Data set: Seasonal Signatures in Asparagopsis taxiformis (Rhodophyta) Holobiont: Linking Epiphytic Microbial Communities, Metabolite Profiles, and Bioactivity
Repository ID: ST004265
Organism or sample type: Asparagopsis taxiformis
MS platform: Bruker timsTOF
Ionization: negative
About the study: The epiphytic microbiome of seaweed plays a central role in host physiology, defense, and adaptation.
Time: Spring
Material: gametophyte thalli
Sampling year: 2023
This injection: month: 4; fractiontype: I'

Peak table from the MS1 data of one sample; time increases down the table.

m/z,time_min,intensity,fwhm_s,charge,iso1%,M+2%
635.2251,7.02,1.7e3,21,-,-,-
761.1022,7.02,1.4e3,9,-,-,-
299.0439,7.05,1.8e3,27,-,-,-
1133.5573,7.10,2.3e3,6,-,-,-
274.1811,7.10,1.8e3,10,-,-,-
144.9647,7.10,1.0e3,6,-,-,-
593.2386,7.13,2.4e3,21,-,-,-
651.3604,7.13,2.4e3,6,-,-,-
134.8946,7.13,1.6e3,26,-,-,-
613.2431,7.15,2.6e3,21,-,-,-
739.2221,7.23,2.6e3,8,-,-,-
194.9058,7.23,1.9e3,17,-,-,-
235.1339,7.23,1.6e3,6,-,-,-
365.2362,7.25,3.1e3,6,-,-,-
319.2309,7.25,2.2e3,12,-,-,-
591.2967,7.25,1.6e3,9,-,-,-
707.3304,7.29,2.3e3,5,-,-,-
294.9037,7.31,2.8e3,11,-,-,-
334.8964,7.31,2.5e3,15,-,-,-
287.2227,7.31,2.4e3,44,-,-,-
114.9341,7.31,1.7e3,19,-,-,-
353.2148,7.33,2.1e3,11,-,-,-
811.4149,7.33,2.1e3,6,-,-,-
701.3753,7.33,1.7e3,5,-,-,-
204.9130,7.33,1.5e3,15,-,-,-
312.9144,7.33,1.4e3,13,-,-,-
140.9782,7.35,1.9e3,15,-,-,-
411.2747,7.39,2.3e3,5,-,-,-
379.1927,7.41,2.8e3,7,-,-,-
469.2818,7.41,2.3e3,19,-,-,-
719.3203,7.47,1.7e3,17,-,-,-
733.3071,7.52,2.6e3,17,-,-,-
735.3002,7.52,2.4e3,14,-,-,-
795.3995,7.52,2.4e3,6,-,-,-
313.2386,7.52,2.1e3,12,-,-,-
523.3067,7.55,3.1e3,9,-,-,-
771.3099,7.55,3.0e3,7,-,-,-
757.3602,7.55,2.9e3,13,-,-,-
711.3342,7.55,2.7e3,14,-,-,-
687.2829,7.55,1.9e3,19,-,-,-
393.2311,7.57,2.1e3,5,-,-,-
605.2980,7.59,3.1e3,6,-,-,-
803.3019,7.59,2.2e3,24,-,-,-
369.3014,7.61,1.1e3,4,-,-,-
659.2877,7.63,2.6e3,5,-,-,-
275.2017,7.63,2.3e3,7,-,-,-
367.1633,7.63,1.3e3,5,-,-,-
381.2325,7.64,2.7e3,5,-,-,-
511.3033,7.67,3.0e3,5,-,-,-
723.3569,7.69,2.3e3,5,-,-,-
140.9781,7.69,1.9e3,29,-,-,-
837.3135,7.69,1.8e3,11,-,-,-
897.3358,7.69,1.7e3,4,-,-,-
251.2017,7.70,2.9e3,9,-,-,-
312.9144,7.72,1.5e3,28,-,-,-
321.2103,7.74,2.9e3,5,-,-,-
194.9061,7.74,1.4e3,15,-,-,-
368.3164,7.76,2.3e3,5,-,-,-
294.9038,7.78,2.5e3,43,-,-,-
299.2586,7.83,2.8e3,8,-,-,-
263.1652,7.83,2.6e3,6,-,-,-
413.2905,7.83,2.4e3,6,-,-,-
204.9132,7.83,1.8e3,28,-,-,-
100.9856,7.85,1.4e3,25,-,-,-
246.8983,7.85,1.2e3,16,-,-,-
144.9647,7.87,1.4e3,51,-,-,-
334.8963,7.89,2.3e3,29,-,-,-
134.9731,7.89,1.7e3,24,-,-,-
419.2797,7.93,3.2e3,9,-,-,-
451.2829,7.97,2.5e3,5,-,-,-
181.1345,7.97,1.2e3,16,-,-,-
841.4425,8.03,2.4e3,4,-,-,-
419.1513,8.05,2.6e3,47,-,-,-
367.1630,8.05,1.5e3,28,-,-,-
421.1484,8.05,1.1e3,8,-,-,-
573.3249,8.13,2.6e3,5,-,-,-
857.4735,8.15,2.2e3,5,-,-,-
785.3728,8.15,1.8e3,5,-,-,-
236.1054,8.17,1.2e3,9,-,-,-
443.1413,8.20,2.3e3,56,-,-,-
154.9471,8.24,1.1e3,13,-,-,-
517.3380,8.28,3.2e3,10,-,-,-
577.3596,8.28,2.8e3,6,-,-,-
364.2857,8.28,1.8e3,6,-,-,-
489.2684,8.30,1.7e3,59,-,-,-
345.2825,8.32,1.5e3,23,-,-,-
469.2362,8.32,1.4e3,50,-,-,-
433.3317,8.37,2.2e3,8,-,-,-
512.3275,8.39,1.7e3,9,-,-,-
487.1920,8.41,1.7e3,60,-,-,-
114.9341,8.43,2.0e3,106,-,-,-
327.1783,8.49,1.2e3,12,-,-,-
144.9646,8.52,1.5e3,23,-,-,-
639.3786,8.56,1.8e3,5,-,-,-
429.2470,8.58,3.1e3,65,1,35,-
343.2674,8.58,3.0e3,34,-,-,-
446.3379,8.62,2.6e3,5,-,-,-
859.3850,8.62,1.8e3,6,-,-,-
134.9731,8.64,1.7e3,43,-,-,-
329.2487,8.66,1.8e3,9,-,-,-
465.2239,8.66,1.4e3,35,-,-,-
221.0671,8.69,1.6e3,28,-,-,-
365.2182,8.75,2.1e3,34,-,-,-
481.3321,8.77,2.6e3,6,-,-,-
368.3164,8.77,1.4e3,7,-,-,-
341.2692,8.80,2.8e3,7,-,-,-
534.3803,8.82,3.0e3,27,-,-,-
270.2520,8.82,1.2e3,8,-,-,-
691.2859,8.85,3.1e3,50,-,-,-
468.2336,8.85,1.5e3,52,-,-,-
489.1898,8.87,1.8e3,74,-,-,-
154.9472,8.87,1.7e3,44,-,-,-
223.0284,8.89,1.8e3,6,-,-,-
608.4160,8.89,1.5e3,8,-,-,-
239.0601,8.91,2.7e3,6,-,-,-
943.3732,8.91,2.1e3,8,-,-,-
367.1626,8.93,2.1e3,63,-,-,-
521.2194,8.93,1.6e3,37,-,-,-
663.5045,8.96,3.1e3,10,-,-,-
896.5424,8.96,3.0e3,7,-,-,-
373.2024,8.96,1.6e3,7,-,-,-
887.4199,8.99,2.6e3,8,-,-,-
377.3007,8.99,2.4e3,10,-,-,-
476.2751,8.99,2.2e3,39,-,-,-
496.2816,8.99,1.9e3,23,-,-,-
479.3282,9.02,2.5e3,8,-,-,-
411.2583,9.02,1.4e3,8,-,-,-
172.9107,9.02,1.3e3,7,-,-,-
371.0652,9.07,2.5e3,6,-,-,-
172.9578,9.07,1.5e3,61,-,-,-
602.4459,9.09,2.5e3,6,-,-,-
410.2662,9.09,2.4e3,64,-,-,-
666.3030,9.09,2.1e3,33,-,-,-
419.1513,9.09,1.4e3,47,-,-,-
236.1055,9.09,1.3e3,30,-,-,-
637.4325,9.12,3.2e3,12,-,-,-
411.1694,9.12,2.3e3,154,-,-,-
170.8449,9.12,1.6e3,70,-,-,-
863.3973,9.12,1.6e3,24,-,-,-
668.3165,9.12,1.4e3,13,-,-,-
349.2359,9.15,3.2e3,7,-,-,-
587.4528,9.15,2.8e3,7,-,-,-
236.9161,9.18,2.2e3,41,-,-,-
666.3030,9.18,2.1e3,33,-,-,-
313.2942,9.18,1.8e3,21,-,-,-
869.5087,9.21,2.3e3,9,-,-,-
620.4185,9.24,1.9e3,17,-,-,-
130.9439,9.24,1.3e3,19,-,-,-
221.1546,9.30,2.4e3,50,-,-,-
447.2374,9.33,2.4e3,58,-,-,-
815.5875,9.33,2.1e3,35,-,-,-
654.4600,9.33,1.8e3,22,-,-,-
455.2706,9.36,2.7e3,32,-,-,-
435.2972,9.36,1.5e3,13,-,-,-
299.0270,9.42,2.5e3,16,-,-,-
555.3899,9.42,2.3e3,13,-,-,-
553.3697,9.45,1.9e3,15,-,-,-
172.9105,9.45,1.4e3,29,-,-,-
174.8408,9.48,1.3e3,20,-,-,-
424.4237,9.48,1.2e3,20,-,-,-
652.2862,9.51,2.3e3,11,-,-,-
282.2802,9.51,2.1e3,11,-,-,-
328.2858,9.61,2.8e3,7,-,-,-
556.2680,9.61,1.2e3,11,-,-,-
717.4713,9.64,2.3e3,19,-,-,-
927.3412,9.67,2.6e3,11,-,-,-
625.5586,9.70,2.8e3,8,-,-,-
721.5003,9.70,2.8e3,9,-,-,-
446.2410,9.70,1.3e3,13,-,-,-
669.6216,9.73,1.9e3,11,-,-,-
435.2968,9.73,1.6e3,67,-,-,-
666.3025,9.80,2.7e3,24,-,-,-
345.0156,9.80,2.3e3,13,-,-,-
929.3575,9.83,3.0e3,11,-,-,-
305.0034,9.83,2.6e3,15,-,-,-
536.2941,9.83,2.2e3,13,-,-,-
365.3424,9.86,3.0e3,13,-,-,-
468.2501,9.86,1.9e3,7,-,-,-
421.2812,9.86,1.7e3,125,-,-,-
915.5971,9.92,1.4e3,26,-,-,-
555.2670,9.98,2.8e3,127,-,-,-
479.3744,10.01,3.0e3,15,-,-,-
630.4816,10.01,2.4e3,13,-,-,-
913.5872,10.07,2.9e3,9,-,-,-
481.3024,10.07,2.4e3,108,-,-,-
935.5934,10.07,2.0e3,8,-,-,-
720.3205,10.07,1.6e3,24,-,-,-
626.2709,10.11,2.8e3,13,-,-,-
239.0601,10.11,2.0e3,17,-,-,-
556.2683,10.11,1.3e3,17,-,-,-
807.5355,10.14,2.9e3,19,-,-,-
538.4474,10.14,2.2e3,9,-,-,-
818.3079,10.17,2.8e3,36,-,-,-
734.3081,10.17,2.6e3,9,-,-,-
612.4842,10.20,1.4e3,15,-,-,-
644.5097,10.20,1.3e3,13,-,-,-
626.4998,10.23,1.8e3,17,-,-,-
236.9162,10.23,1.6e3,58,-,-,-
677.5051,10.23,1.3e3,15,-,-,-
378.2965,10.23,1.2e3,23,-,-,-
406.2881,10.26,2.7e3,58,-,-,-
771.5169,10.26,1.7e3,8,-,-,-
365.3423,10.29,2.9e3,17,-,-,-
130.9927,10.29,1.2e3,33,-,-,-
603.4660,10.33,2.2e3,9,-,-,-
722.5038,10.33,2.1e3,15,1,70,-
733.5059,10.33,2.0e3,11,-,-,-
476.2760,10.36,2.7e3,19,-,-,-
451.4519,10.36,2.6e3,67,-,-,-
641.3071,10.36,1.1e3,7,-,-,-
678.2783,10.39,2.1e3,22,-,-,-
677.2795,10.39,2.1e3,39,-,-,-
949.6104,10.39,1.3e3,7,-,-,-
294.1792,10.39,1.2e3,15,-,-,-
809.5408,10.42,2.8e3,21,1,51,-
665.4885,10.42,1.8e3,112,-,-,-
509.4578,10.42,1.6e3,7,-,-,-
681.4700,10.45,2.0e3,9,-,-,-
505.3309,10.45,1.4e3,7,-,-,-
564.4641,10.48,2.4e3,11,-,-,-
363.1849,10.48,2.3e3,122,-,-,-
585.3599,10.48,2.3e3,89,-,-,-
221.1549,10.48,1.8e3,37,-,-,-
927.4678,10.51,1.5e3,11,-,-,-
671.4923,10.55,3.2e3,11,-,-,-
993.4799,10.55,1.7e3,32,-,-,-
352.2052,10.55,1.2e3,39,-,-,-
969.4329,10.55,1.2e3,11,-,-,-
526.3131,10.58,1.6e3,55,-,-,-
523.3380,10.58,1.3e3,15,-,-,-
282.2521,10.58,1.3e3,15,-,-,-
695.4741,10.60,2.8e3,26,-,-,-
343.2677,10.60,1.9e3,106,-,-,-
277.1824,10.60,1.6e3,66,-,-,-
144.9648,10.63,1.9e3,164,-,-,-
751.5354,10.63,1.8e3,37,-,-,-
582.3587,10.63,1.7e3,73,-,-,-
357.0138,10.63,1.6e3,15,-,-,-
469.2871,10.63,1.6e3,66,-,-,-
344.2806,10.66,3.0e3,13,-,-,-
736.2889,10.66,2.8e3,15,-,-,-
900.4952,10.66,2.3e3,30,-,-,-
691.2868,10.66,2.0e3,90,-,-,-
199.1704,10.66,1.8e3,75,-,-,-
710.2642,10.66,1.6e3,21,-,-,-
487.2688,10.66,1.4e3,60,-,-,-
549.4236,10.69,2.4e3,74,-,-,-
591.4628,10.69,1.8e3,16,-,-,-
487.3650,10.69,1.6e3,31,-,-,-
345.2832,10.69,1.5e3,28,-,-,-
622.4774,10.73,2.4e3,24,-,-,-
124.9915,10.73,2.2e3,66,-,-,-
609.4380,10.73,2.2e3,15,-,-,-
172.9107,10.73,1.8e3,54,-,-,-
691.5196,10.73,1.7e3,40,-,-,-
515.2817,10.76,3.0e3,61,-,-,-
761.4981,10.76,2.9e3,15,-,-,-
611.3829,10.76,2.4e3,37,-,-,-
418.3431,10.76,2.2e3,94,-,-,-
931.4190,10.76,2.0e3,13,-,-,-
511.2600,10.76,1.9e3,46,-,-,-
817.5682,10.76,1.9e3,20,-,-,-
340.3241,10.76,1.8e3,17,-,-,-
731.4367,10.76,1.8e3,45,-,-,-
562.4410,10.76,1.7e3,49,-,-,-
171.1029,10.76,1.5e3,43,-,-,-
779.5743,10.76,1.4e3,32,-,-,-
616.4619,10.79,2.5e3,17,-,-,-
877.5041,10.79,1.7e3,13,-,-,-
879.5016,10.79,1.6e3,18,-,-,-
514.3600,10.79,1.4e3,26,-,-,-
605.4776,10.79,1.4e3,22,-,-,-
669.6046,10.82,2.5e3,41,-,-,-
700.6087,10.82,2.2e3,26,-,-,-
477.3872,10.82,2.0e3,59,-,-,-
236.1056,10.82,1.5e3,93,-,-,-
538.3972,10.82,1.2e3,11,-,-,-
720.4912,10.82,1.2e3,11,-,-,-
527.4471,10.85,2.9e3,62,1,50,-
732.3303,10.85,2.9e3,36,-,-,-
365.2183,10.85,2.5e3,56,-,-,-
755.5278,10.85,2.2e3,44,1,76,-
425.1854,10.85,2.1e3,59,-,-,-
917.4438,10.85,2.0e3,19,-,-,-
320.9979,10.85,2.0e3,9,-,-,-
719.0044,10.85,1.9e3,9,-,-,-
718.8551,10.85,1.9e3,9,-,-,-
718.8984,10.85,1.9e3,9,-,-,-
719.1663,10.85,1.9e3,9,-,-,-
1211.7507,10.85,1.8e3,9,-,-,-
645.5134,10.85,1.8e3,79,-,-,-
174.0773,10.85,1.8e3,40,-,-,-
121.0296,10.85,1.7e3,48,-,-,-
719.9161,10.85,1.6e3,11,-,-,-
480.3076,10.85,1.5e3,31,-,-,-
714.6250,10.85,1.4e3,15,-,-,-
433.2631,10.85,1.4e3,77,-,-,-
611.4531,10.88,2.6e3,21,-,-,-
383.1746,10.88,2.6e3,54,-,-,-
443.1415,10.88,2.5e3,81,-,-,-
613.3289,10.88,2.3e3,62,-,-,-
793.5427,10.88,2.2e3,28,-,-,-
719.2177,10.88,2.1e3,15,3,171,-
647.3061,10.88,2.1e3,34,-,-,-
719.6802,10.88,2.0e3,11,-,-,-
718.9636,10.88,1.9e3,11,-,-,-
720.5537,10.88,1.9e3,22,-,-,-
657.3344,10.88,1.8e3,44,-,-,-
455.2713,10.88,1.8e3,43,-,-,-
446.2417,10.88,1.8e3,69,-,-,-
720.0011,10.88,1.7e3,9,-,-,-
103.0038,10.88,1.2e3,15,-,-,-
325.1846,10.88,1.2e3,27,-,-,-
537.3950,10.91,3.2e3,72,-,-,-
485.2711,10.91,3.1e3,75,1,39,-
845.6360,10.91,2.6e3,45,1,79,-
792.5491,10.91,2.5e3,31,-,-,-
703.5428,10.91,2.0e3,17,-,-,-
866.5334,10.91,1.6e3,45,-,-,-
765.5551,10.91,1.6e3,36,-,-,-
806.5128,10.91,1.5e3,37,-,-,-
553.3128,10.91,1.5e3,32,-,-,-
867.5495,10.91,1.5e3,69,-,-,-
606.4488,10.91,1.3e3,15,-,-,-
170.8450,10.95,2.6e3,77,-,-,-
611.3839,10.95,2.6e3,25,-,-,-
452.0176,10.95,2.1e3,8,-,-,-
114.9493,10.95,2.0e3,23,-,-,-
531.3730,10.95,1.9e3,71,-,-,-
569.2826,10.95,1.8e3,45,-,-,-
736.5282,10.95,1.6e3,51,-,-,-
313.1143,10.95,1.4e3,13,-,-,-
284.2620,10.98,2.3e3,33,-,-,-
614.3582,10.98,1.7e3,40,-,-,-
625.3991,10.98,1.4e3,34,-,-,-
852.5195,10.98,1.4e3,20,-,-,-
724.4561,11.01,2.4e3,90,1,65,-
174.8411,11.01,2.4e3,75,-,-,-
755.4268,11.01,1.6e3,25,-,-,-
550.3856,11.04,2.4e3,93,-,-,-
735.5265,11.04,2.4e3,78,-,-,-
540.3288,11.04,1.6e3,42,-,-,-
673.5054,11.07,2.0e3,38,-,-,-
196.8428,11.07,1.9e3,57,-,-,-
502.4191,11.07,1.9e3,49,-,-,-
755.5647,11.07,1.7e3,21,-,-,-
759.5128,11.07,1.5e3,20,-,-,-
873.5025,11.07,1.2e3,8,-,-,-
983.4151,11.10,3.0e3,9,1,53,-
759.6175,11.10,2.9e3,75,1,67,-
798.5550,11.10,2.9e3,37,1,69,-
127.0014,11.10,2.2e3,62,-,-,-
237.0987,11.10,2.1e3,104,-,-,-
172.9105,11.10,2.0e3,24,-,-,-
975.3841,11.10,1.8e3,6,-,-,-
187.8771,11.10,1.6e3,32,-,-,-
749.5414,11.10,1.4e3,18,-,-,-
973.3860,11.12,2.0e3,6,-,-,-
900.4817,11.12,1.7e3,6,-,-,-
320.9977,11.12,1.6e3,9,-,-,-
659.4288,11.15,2.1e3,6,-,-,-
575.4327,11.15,1.5e3,7,-,-,-
852.5124,11.15,1.5e3,17,-,-,-
945.4779,11.15,1.5e3,6,-,-,-
421.1486,11.15,1.5e3,77,-,-,-
311.1176,11.17,2.7e3,111,-,-,-
101.9337,11.17,2.4e3,84,-,-,-
669.3003,11.17,1.5e3,12,-,-,-
761.5348,11.20,1.7e3,5,-,-,-
922.4369,11.24,1.3e3,9,-,-,-
236.1054,11.26,1.3e3,15,-,-,-
842.4777,11.28,2.6e3,36,-,-,-
326.2703,11.28,2.5e3,12,-,-,-
460.3435,11.28,1.9e3,5,-,-,-
666.3024,11.28,1.4e3,9,-,-,-
841.4799,11.30,2.7e3,37,-,-,-
405.0372,11.30,2.3e3,11,-,-,-
391.0215,11.33,2.2e3,8,-,-,-
556.3009,11.33,2.1e3,7,-,-,-
332.2953,11.33,1.6e3,6,-,-,-
137.8922,11.35,1.7e3,11,-,-,-
566.4789,11.37,2.8e3,9,-,-,-
226.8313,11.37,1.1e3,7,-,-,-
720.2953,11.47,2.5e3,7,-,-,-
973.5655,11.49,2.5e3,8,1,52,-
997.4289,11.50,1.2e3,13,-,-,-
937.5889,11.52,1.6e3,6,-,-,-
237.9158,11.57,3.2e3,19,-,-,-
234.9209,11.59,1.7e3,12,-,-,-
356.8481,11.61,2.4e3,21,-,-,-
239.9114,11.61,1.7e3,16,-,-,-
176.9493,11.63,2.9e3,24,-,-,-
376.8559,11.63,2.4e3,17,-,-,-
316.8902,11.63,1.7e3,16,-,-,-
380.8480,11.63,1.6e3,11,-,-,-
174.9539,11.66,1.8e3,14,-,-,-
202.8908,11.66,1.4e3,7,-,-,-
174.8872,11.68,2.9e3,15,-,-,-
378.8516,11.68,2.8e3,12,-,-,-
298.8786,11.68,2.5e3,12,-,-,-
